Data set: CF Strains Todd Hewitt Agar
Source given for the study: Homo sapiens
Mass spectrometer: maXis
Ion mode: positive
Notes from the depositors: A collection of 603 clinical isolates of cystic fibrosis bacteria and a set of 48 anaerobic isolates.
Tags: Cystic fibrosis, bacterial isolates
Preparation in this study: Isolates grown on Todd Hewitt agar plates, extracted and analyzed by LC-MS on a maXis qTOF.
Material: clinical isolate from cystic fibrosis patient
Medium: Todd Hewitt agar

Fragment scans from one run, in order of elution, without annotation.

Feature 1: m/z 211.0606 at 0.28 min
- ++++ (70-100%): 168.0479
- +++ (30-70%): 196.0395
- ++ (10-30%): 211.0604, 169.0491, 183.0694
- + (0-10%): 181.0534, 182.0603, 197.0402, 167.0450, 140.0315

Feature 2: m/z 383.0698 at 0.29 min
- ++++ (70-100%): 203.0274
- ++ (10-30%): 140.0514, 110.0561, 191.0510, 118.0700, 254.1291, 204.0297, 155.0724, 176.0453, 116.0571
- + (0-10%): 235.0946, 119.0019, 177.0388, 153.0811, 207.0675, 221.0780, 164.9037, 251.1205, 193.0190, 255.0960, 147.0954, 254.0815, 337.1238, 226.0898, 249.0470, 96.0681, 250.0848, 205.0031

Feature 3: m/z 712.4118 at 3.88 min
- ++++ (70-100%): 712.4137
- ++ (10-30%): 229.1549, 141.1023, 326.2052, 129.0996, 599.3386, 439.2407, 440.2433
- + (0-10%): 166.1009, 469.9599, 216.1239, 211.1382, 230.1573, 430.2382, 710.3818, 197.1263, 244.1317, 563.2412, 489.2452, 96.0141, 132.1167, 199.1438, 217.1295, 284.1498, 326.1653, 489.6718, 183.1280, 285.1845

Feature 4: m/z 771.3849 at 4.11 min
- ++++ (70-100%): 358.1723
- ++ (10-30%): 344.1800, 226.1200, 769.3959, 588.3029, 359.1774, 408.1892, 229.1541, 768.3793
- + (0-10%): 227.1037, 768.4438, 624.3619, 651.3099, 360.1870, 341.1480, 383.2253, 139.0469, 358.2051, 471.2679, 590.2999, 768.4314, 179.1119, 278.7827, 183.1077, 530.1290, 582.2535, 747.3926, 184.0731

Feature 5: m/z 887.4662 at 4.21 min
- ++++ (70-100%): 887.4650
- +++ (30-70%): 480.2784, 365.2135
- ++ (10-30%): 772.4047, 337.2295, 774.3969, 366.2222, 624.2496, 829.3604, 791.4111, 562.2661, 512.2878, 834.3602
- + (0-10%): 261.1659, 481.2814, 360.1973, 744.4069, 186.1176, 326.2028, 383.2303, 57.9748, 211.1424, 234.1370, 441.2276, 724.4512, 155.1020, 307.1415, 739.1161

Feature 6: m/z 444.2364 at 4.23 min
- ++++ (70-100%): 116.0711
- +++ (30-70%): 217.1317, 399.1976, 155.0812, 183.1488, 261.1246
- ++ (10-30%): 415.1967, 351.6788, 252.1335, 390.1810, 337.2256, 302.1517, 408.1924, 318.1415, 387.2061, 229.1532, 129.1022, 127.0860, 338.2225, 245.1301, 301.1938, 110.0693, 231.1141, 362.1649, 365.2215, 120.0817, 251.1536, 246.0789

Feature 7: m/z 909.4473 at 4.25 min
- ++++ (70-100%): 909.4446
- ++ (10-30%): 229.1477, 552.3598
- + (0-10%): 558.2804, 230.1102, 899.4652, 582.0897, 360.1931, 812.4056, 839.2422, 422.2419, 552.3904, 320.1603, 339.0887, 905.9517, 574.3578, 729.7203, 904.7136, 244.1367, 835.3801, 173.0970, 907.4565, 234.1035, 527.2760, 814.4114, 130.0480, 617.2977, 245.1217

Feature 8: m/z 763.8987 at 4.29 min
- ++++ (70-100%): 244.1265
- +++ (30-70%): 230.1163, 245.1393
- ++ (10-30%): 357.2122, 507.2569, 657.3046, 360.1967, 86.0968, 609.3441, 167.1749, 656.3349, 191.0890, 631.0852, 110.9051, 428.1613, 552.3735, 579.6847, 381.1804, 636.2767, 622.3214, 760.4376, 552.4080, 210.1317, 227.1043, 657.3341, 750.3024, 226.1305, 256.0828

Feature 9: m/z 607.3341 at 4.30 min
- ++++ (70-100%): 230.1122
- +++ (30-70%): 337.2213, 244.1212, 376.2138, 213.0825, 217.1291, 365.2215, 231.1125, 408.1972, 229.1578, 136.0775
- ++ (10-30%): 360.1917, 120.0856, 512.2972, 198.2533, 387.7208, 219.1481, 349.1672, 378.1782, 315.2055, 234.1643, 364.1537, 605.7796, 535.5938, 338.1779, 352.1826, 434.0761, 186.0959

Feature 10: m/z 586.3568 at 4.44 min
- ++++ (70-100%): 263.1392
- +++ (30-70%): 211.1433, 183.1468
- ++ (10-30%): 264.1438, 229.1504, 360.1870, 586.3568, 184.1589, 255.1174, 170.0647, 268.1629, 333.8447
- + (0-10%): 136.0766, 273.1382, 306.2150, 294.1469, 249.7185, 284.1347, 122.0848, 101.0716, 359.1892, 51.9004, 227.1166, 303.1060, 344.1460, 407.1058, 452.2073, 204.0125

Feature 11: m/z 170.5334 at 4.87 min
- ++++ (70-100%): 102.0313, 151.0438, 159.0258
- +++ (30-70%): 86.9566, 122.0147, 167.0566, 129.0614, 139.0045, 119.0140, 152.0496, 153.0514

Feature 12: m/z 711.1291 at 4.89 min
- ++++ (70-100%): 225.0656
- +++ (30-70%): 207.0538
- ++ (10-30%): 226.0686, 384.0466, 263.0150, 281.0206, 443.0748, 208.0611, 317.0435, 274.1187, 359.2111, 387.2030, 382.3259, 122.0630, 466.2572, 229.1550, 543.0216, 375.0396
- + (0-10%): 400.7301, 483.2534, 321.0322, 116.0742, 420.1651, 656.8519, 375.0955, 579.0479, 436.1142, 532.6715

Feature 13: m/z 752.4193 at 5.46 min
- ++++ (70-100%): 266.1505
- ++ (10-30%): 509.3171, 264.1330, 175.0348, 267.1518
- + (0-10%): 265.1401, 506.8090, 506.3008, 510.3132, 419.9663, 172.0423, 284.1611, 82.8847, 583.0120, 425.1889, 206.9712, 442.7261, 583.6602, 393.2052, 507.2903, 505.2979, 743.8809, 102.0736, 387.2127, 194.9837, 417.0747, 538.1880, 115.0295

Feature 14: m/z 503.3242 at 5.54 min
- ++++ (70-100%): 244.1687, 260.1629
- ++ (10-30%): 261.1654, 245.1705, 242.1532
- + (0-10%): 163.9949, 210.1255, 160.0752, 144.8920, 308.9832, 360.1920, 291.9722, 263.1578, 132.0710, 296.8807, 382.9398, 150.0557, 165.0710, 228.9698, 277.1049, 127.0837, 243.1526, 254.0820, 204.0835, 276.8534, 427.1204, 280.6903, 344.0334

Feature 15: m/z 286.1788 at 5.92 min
- ++++ (70-100%): 159.0672
- +++ (30-70%): 158.0573, 175.0641, 172.0738, 184.0736
- ++ (10-30%): 186.0897, 130.9992, 186.0502, 146.0606, 98.9779, 119.0614, 162.0539, 177.0632, 188.0698, 209.0805, 109.1096, 92.0737, 186.9560, 100.8717, 224.1026, 116.0501, 118.0592, 174.0511, 193.0832, 196.0753, 200.1004, 273.0721, 184.0939

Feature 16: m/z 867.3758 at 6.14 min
- ++++ (70-100%): 453.1665
- ++ (10-30%): 454.1721, 455.1652
- + (0-10%): 437.1920, 456.1686

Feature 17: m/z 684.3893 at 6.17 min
- ++++ (70-100%): 270.1841
- ++ (10-30%): 271.1842, 437.1921, 438.1955
- + (0-10%): 578.9388, 502.7810, 185.0129, 129.1023, 589.2540, 213.1628, 495.8513, 216.1949, 559.8887, 568.0228, 284.1187, 351.9593, 178.1262, 444.7612, 184.9075, 386.9193, 434.3293, 151.0123, 462.9415, 535.0977, 593.2080

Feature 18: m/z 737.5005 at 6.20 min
- ++++ (70-100%): 737.5024
- +++ (30-70%): 437.1912
- ++ (10-30%): 438.1906, 603.2224, 323.2999, 166.1557, 453.1547, 463.8602, 703.0208, 148.0437, 445.0324, 439.1969
- + (0-10%): 129.0974, 324.3100, 452.2453, 464.9398, 191.0227, 151.1071, 169.0148, 521.8208, 213.0635, 258.1479, 342.1445, 500.9314, 721.0029, 273.1185, 312.2451, 332.1759

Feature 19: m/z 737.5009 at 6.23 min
- ++++ (70-100%): 437.1922, 737.4985
- +++ (30-70%): 438.1998
- ++ (10-30%): 439.1962, 330.6883, 388.9776, 201.1068, 427.1984, 514.9183, 261.9659, 601.4803, 595.2560, 147.0271, 323.3058, 678.8071, 175.1402, 639.1146, 454.9251, 155.0274, 558.9042, 298.1768, 596.9450, 200.1016, 516.8870, 212.1388, 344.1587, 447.7455
- + (0-10%): 353.0219

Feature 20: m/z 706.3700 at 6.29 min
- ++++ (70-100%): 437.1925
- +++ (30-70%): 438.2008
- ++ (10-30%): 179.1356
- + (0-10%): 151.0047, 508.0001, 594.3358, 194.9472, 630.9650, 396.9226, 432.8509, 375.7311, 449.2493, 469.8011, 198.9927, 186.8912, 495.1425, 559.0414, 542.9661, 386.2034, 446.9264, 572.8840, 665.0190, 439.1995, 288.1944, 454.0995, 498.9585, 502.8248, 313.9797

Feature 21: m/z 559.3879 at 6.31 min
- ++++ (70-100%): 272.1993, 288.1938
- +++ (30-70%): 270.1845, 273.2010
- ++ (10-30%): 292.1652, 289.1970
- + (0-10%): 271.1873, 446.0481, 214.1328, 228.9128, 272.2618, 284.2015, 106.8519, 195.0636, 288.9030, 220.2086, 273.0135, 302.9504, 438.1940, 300.9434, 196.0728, 285.2061, 396.8945, 272.9839, 393.3815, 184.0727, 274.2038, 396.8114

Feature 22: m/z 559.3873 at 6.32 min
- ++++ (70-100%): 272.1997, 288.1943
- +++ (30-70%): 270.1848, 289.1967
- ++ (10-30%): 271.1862, 273.2058, 292.1613, 274.1960, 484.3724
- + (0-10%): 288.2385, 123.1172, 130.9995, 542.4192, 265.1644, 447.1740, 217.1278, 422.0495, 499.0247, 294.1845, 519.9698, 285.2010, 145.0501, 272.2487, 290.2016, 294.0175, 362.9441, 382.9673, 474.0155

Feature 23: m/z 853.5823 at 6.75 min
- ++++ (70-100%): 853.5895
- ++ (10-30%): 151.0291, 420.9111, 723.1351, 632.4338, 135.0047, 234.1764, 761.0400, 112.9979, 358.2144, 120.9454, 210.0969, 357.1467, 717.2080, 849.6169, 130.9995, 249.0030, 493.8560, 498.2449, 640.0053, 401.0641
- + (0-10%): 233.1720, 462.1711, 538.9065, 728.6678, 212.1391, 808.0049, 760.3984

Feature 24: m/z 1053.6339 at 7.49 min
- ++++ (70-100%): 549.3029
- +++ (30-70%): 550.2986
- ++ (10-30%): 551.3019, 527.3207, 549.3953, 361.2842, 393.2523
- + (0-10%): 140.0779, 544.6218, 562.2922, 772.7894, 974.4064, 299.2463, 579.2805, 242.2923, 443.1903, 549.3817, 786.1373, 303.2903, 551.5143, 735.3546, 1035.1390, 550.3809, 997.6276, 319.1371, 380.1528, 923.1043, 1048.6206

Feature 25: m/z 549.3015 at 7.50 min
- ++++ (70-100%): 379.1686
- ++ (10-30%): 104.9920, 380.1776
- + (0-10%): 549.3049, 149.0194, 233.1124, 246.1695, 234.1190, 166.9849, 381.1836, 379.2514, 146.9842, 215.1033, 131.0089, 248.0602, 283.1110, 422.8595, 320.1821, 173.2150, 361.1785, 503.2670, 257.2263, 449.3174, 98.9743, 140.0708, 291.0160, 255.1422, 259.2805

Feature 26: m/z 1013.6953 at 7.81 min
- ++++ (70-100%): 685.4349
- +++ (30-70%): 686.4335
- ++ (10-30%): 351.2443, 687.4409
- + (0-10%): 686.5132, 688.4596, 490.1735, 475.2583, 621.2792, 481.2578, 475.0330, 687.5784, 683.8251, 302.0064, 727.4709, 597.5283, 489.0958, 860.0374, 354.8358, 816.5050, 568.0402, 252.9078, 545.1401, 352.2231, 515.2208, 685.2919, 526.0891, 685.5386

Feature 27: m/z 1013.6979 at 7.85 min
- ++++ (70-100%): 685.4352, 686.4393
- ++ (10-30%): 687.4402, 352.1007, 561.9693, 704.4567, 685.2308, 264.9059, 265.9229, 794.1669, 351.2820
- + (0-10%): 352.2425, 389.8219, 651.1992, 351.2525, 565.4715, 672.2314, 176.0626, 686.6730, 707.1978, 673.6135, 554.3467, 652.2294, 728.2769, 210.1144, 811.1700, 854.5154, 349.1971

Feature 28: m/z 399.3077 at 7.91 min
- ++++ (70-100%): 399.3063
- ++ (10-30%): 164.9336, 85.9384, 354.2754, 135.0033, 311.1721, 397.3591, 231.9825, 329.2090, 130.0867, 157.0792, 253.0445, 154.9388, 324.0569, 210.9656
- + (0-10%): 343.2127, 305.2322, 339.3712, 312.7557, 283.2717, 236.1370, 379.3085, 207.1599, 118.9643, 299.2120, 339.2211

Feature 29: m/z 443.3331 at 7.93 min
- ++++ (70-100%): 443.3316
- ++ (10-30%): 300.2931, 130.9974, 273.1321, 324.3249
- + (0-10%): 227.1301, 233.1124, 358.7379, 327.1486, 399.2312, 206.8908, 277.2146, 293.0063, 351.1985, 440.4154, 277.8704, 302.9750, 187.9718, 186.1447, 340.3230, 410.9945, 293.1731, 363.0090

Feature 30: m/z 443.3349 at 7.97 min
- ++++ (70-100%): 443.3370
- ++ (10-30%): 340.3169
- + (0-10%): 248.9723, 103.0864, 192.8797, 438.6990, 154.9488, 135.0004, 441.2927, 140.0592, 178.9977, 214.9924, 216.0314, 314.9534, 312.8437, 400.2335, 135.0743, 341.1976, 201.1132, 185.0157, 245.8922, 253.1490, 328.1387, 410.8864, 346.1211, 441.2650, 269.1880, 271.1976

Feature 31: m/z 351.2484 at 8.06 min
- ++++ (70-100%): 159.0690
- +++ (30-70%): 172.0748, 173.0846
- ++ (10-30%): 186.0877, 211.0341, 156.0364, 349.3299, 130.9311, 198.0931, 332.1140, 200.1099, 310.2458, 139.9645, 176.0621, 144.0890, 199.0981, 228.1377, 242.1510, 270.1893, 221.9937, 214.1238, 284.1982, 159.0957, 223.0464, 184.0778, 282.1842, 240.1425, 115.0546

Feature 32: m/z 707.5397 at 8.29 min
- ++++ (70-100%): 365.2647
- ++ (10-30%): 366.2686, 181.1562, 199.1672
- + (0-10%): 366.2108, 551.3294, 85.0999, 147.0611, 348.2057, 262.0596, 129.0546, 184.0512, 321.1391, 211.1038, 265.2455, 130.0638, 552.3401, 201.0704, 101.0557, 163.1449, 172.1437, 564.4993, 302.8192, 363.2800, 171.0713

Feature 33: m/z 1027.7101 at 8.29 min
- ++++ (70-100%): 685.4344
- +++ (30-70%): 686.4365
- ++ (10-30%): 687.4380
- + (0-10%): 365.2657, 690.0261, 135.0047, 353.2577, 507.1312, 765.5107, 685.5432, 571.2150, 555.3873, 685.0585, 622.9658, 578.3354, 684.5955, 703.4673, 721.4949, 216.9288, 467.1290, 555.3522, 405.2953, 671.4425, 294.2768, 684.8140, 935.5262

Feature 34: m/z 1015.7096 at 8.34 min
- ++++ (70-100%): 685.4314
- +++ (30-70%): 686.4393
- ++ (10-30%): 687.4400
- + (0-10%): 685.5150, 353.2567, 353.2987, 623.2335, 357.1466, 686.2399

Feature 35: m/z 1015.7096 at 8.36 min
- ++++ (70-100%): 685.4347
- +++ (30-70%): 686.4382
- ++ (10-30%): 687.4388, 685.5162
- + (0-10%): 685.5707, 631.0845, 684.2311, 527.7733, 291.0187, 679.2585, 684.8761, 303.1546

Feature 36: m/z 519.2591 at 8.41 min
- ++++ (70-100%): 519.2565
- ++ (10-30%): 204.1773, 123.1194, 517.4133, 129.1019, 179.1219, 251.1373, 288.1701, 516.3631, 158.9128, 353.2599, 453.3240, 233.1339, 389.2993, 517.3052, 458.2216, 384.6847
- + (0-10%): 260.1737, 208.9429, 216.1154, 263.2030, 307.1113, 360.3053, 516.2502, 517.3655, 186.9481, 176.0649, 503.1809

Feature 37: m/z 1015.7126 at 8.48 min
- ++++ (70-100%): 685.4346
- +++ (30-70%): 686.4384
- ++ (10-30%): 687.4449
- + (0-10%): 353.2596, 686.5310, 685.6680

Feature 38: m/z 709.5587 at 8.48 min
- ++++ (70-100%): 353.2660, 379.2808
- +++ (30-70%): 354.2684
- ++ (10-30%): 380.2833, 378.3340
- + (0-10%): 551.3228, 495.2558, 353.3125, 552.3185, 663.4398, 363.2701, 199.1662, 608.4095, 663.4495, 113.1353, 189.0279, 129.0546, 193.2052, 355.2613, 383.0064, 407.1945, 184.0688, 330.9961, 181.0002, 355.2874, 355.8892, 158.0496, 179.1249

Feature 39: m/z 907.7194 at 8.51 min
- ++++ (70-100%): 465.3550
- +++ (30-70%): 466.3593
- ++ (10-30%): 242.2795, 577.5209, 467.3547
- + (0-10%): 353.2736, 465.4466, 464.7735, 546.3068, 813.3568, 87.0419, 244.2299, 465.2365, 519.2652, 480.8793, 448.1210, 379.2964, 184.8829, 339.2939, 458.5203, 162.0838, 578.5338, 629.0244, 411.2202, 242.8463, 298.6926, 429.0544, 463.0736

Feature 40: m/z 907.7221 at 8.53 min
- ++++ (70-100%): 465.3563
- +++ (30-70%): 466.3550, 242.2796
- ++ (10-30%): 243.2839, 576.2581, 379.2771, 428.0298, 222.8898, 482.9218, 578.5197, 465.4896, 340.3091, 467.3659, 644.0457
- + (0-10%): 339.2918, 462.3895, 481.3547, 362.1801, 664.4506, 163.0801, 336.3271, 352.0000, 249.8887, 361.3483, 763.5106, 246.1007, 752.5313, 353.2631

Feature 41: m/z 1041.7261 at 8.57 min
- ++++ (70-100%): 685.4333
- +++ (30-70%): 686.4346
- ++ (10-30%): 687.4440
- + (0-10%): 688.4446, 377.3017, 376.3147, 333.8952

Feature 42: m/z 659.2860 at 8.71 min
- ++++ (70-100%): 659.2855, 495.2645
- +++ (30-70%): 551.3265
- ++ (10-30%): 607.3926, 439.2044, 495.3434, 640.3175, 386.1683, 73.9147, 131.0679, 588.6647, 369.2892, 527.1785, 311.2909, 394.0920, 420.7522, 323.1766, 494.2892, 413.2503
- + (0-10%): 451.1987, 440.2237, 383.1428, 392.1409, 595.4899, 523.8716, 154.9733, 301.1403, 391.1625

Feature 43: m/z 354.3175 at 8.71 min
- ++++ (70-100%): 159.0659
- +++ (30-70%): 172.0772, 99.0632, 174.0819, 105.9191, 223.9326, 190.7840, 295.2769, 296.8196, 223.0559, 171.8178, 175.0853
- ++ (10-30%): 85.0468, 102.1418, 174.0556, 197.1685, 256.1686

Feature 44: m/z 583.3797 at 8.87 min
- ++++ (70-100%): 583.3817
- +++ (30-70%): 283.2606
- ++ (10-30%): 385.2195, 437.3271, 357.1877, 449.2965, 386.2303, 242.8459, 173.0968, 414.3012, 385.7343, 239.1631, 353.2686, 438.3245, 169.0517, 187.0514, 448.2661
- + (0-10%): 158.9605, 378.3362, 244.8420, 428.9590, 439.3140, 475.9174, 313.2723, 438.3895, 135.0046, 207.1765, 127.0389

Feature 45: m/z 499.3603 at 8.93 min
- ++++ (70-100%): 499.3613
- ++ (10-30%): 496.4614, 184.9071, 332.0929, 428.1486, 496.8291, 329.1541, 136.8379, 452.4233, 210.0652, 457.2685, 162.9073, 344.7310
- + (0-10%): 217.8843, 254.1964, 243.8508, 339.8724, 268.8579, 350.2563, 485.0161, 234.1976, 329.9625, 444.2615, 464.4217, 200.9463, 213.2204, 479.0192, 295.7620

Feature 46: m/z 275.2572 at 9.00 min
- ++++ (70-100%): 175.0620
- +++ (30-70%): 202.0831, 147.0688, 188.0683
- ++ (10-30%): 146.0600, 175.0955, 189.0805, 175.0219, 178.0769, 196.0644, 273.2170, 176.0627, 186.0495, 148.0629, 178.0435, 203.0817
- + (0-10%): 258.1415, 177.0766, 141.0745, 174.0554, 191.0612, 67.9127, 191.0832, 162.0532, 204.0863, 256.1268, 214.0919

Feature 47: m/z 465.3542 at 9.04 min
- ++++ (70-100%): 465.3549
- ++ (10-30%): 353.2296
- + (0-10%): 458.5113, 134.1007, 179.0051, 212.1969, 218.9655, 403.3444, 195.1637, 115.9650, 242.9514, 350.8182, 276.1561, 413.8119, 354.2314, 453.2100, 463.3726, 429.2969, 335.1865, 387.2469, 229.1596, 311.0872, 355.2294, 405.3351, 462.2563, 123.0423, 241.1791, 444.3746

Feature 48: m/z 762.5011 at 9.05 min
- ++++ (70-100%): 393.2986
- +++ (30-70%): 762.4987, 184.0717
- ++ (10-30%): 394.3002, 120.0790
- + (0-10%): 167.9725, 125.0068, 186.1174, 589.5085, 759.5797, 200.9519, 415.2337, 665.9981, 98.0684, 328.2314, 346.8158, 416.2134, 61.0773, 97.0748, 383.2748, 607.4095, 185.0747, 115.0740, 156.9991, 262.2623, 480.2376, 549.0883, 389.2878

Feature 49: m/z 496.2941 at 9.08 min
- ++++ (70-100%): 496.2947
- ++ (10-30%): 140.0647, 119.0877, 340.2207, 474.4834, 157.9871, 427.1373, 125.0927, 335.2121, 339.2168, 259.1681, 425.2618, 323.3195, 363.1868
- + (0-10%): 239.1029, 339.2497, 273.9308, 457.2311, 143.1197, 226.9442, 401.7173, 155.0672, 310.0959, 494.3907, 183.1031, 211.0807, 327.1088, 393.0191

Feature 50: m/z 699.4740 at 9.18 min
- ++++ (70-100%): 699.4698
- +++ (30-70%): 117.0920, 186.1246, 244.1653
- ++ (10-30%): 215.1400, 233.1714, 118.0928, 255.1474, 216.1471, 243.1088, 205.8420, 371.1622, 414.2841, 554.5459, 176.0703, 175.1301, 372.2238, 99.0842, 558.0578, 692.0673, 279.0735, 415.0857, 497.1779, 389.2439, 425.8470, 543.1960, 568.2666, 575.5212

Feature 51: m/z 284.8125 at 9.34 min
- ++++ (70-100%): 186.0536
- +++ (30-70%): 175.0623
- ++ (10-30%): 188.0686, 147.0660, 146.0593, 200.0701
- + (0-10%): 189.0806, 174.0520, 202.0855, 146.0852, 136.0600, 178.1339, 185.0342, 133.0522, 148.0681
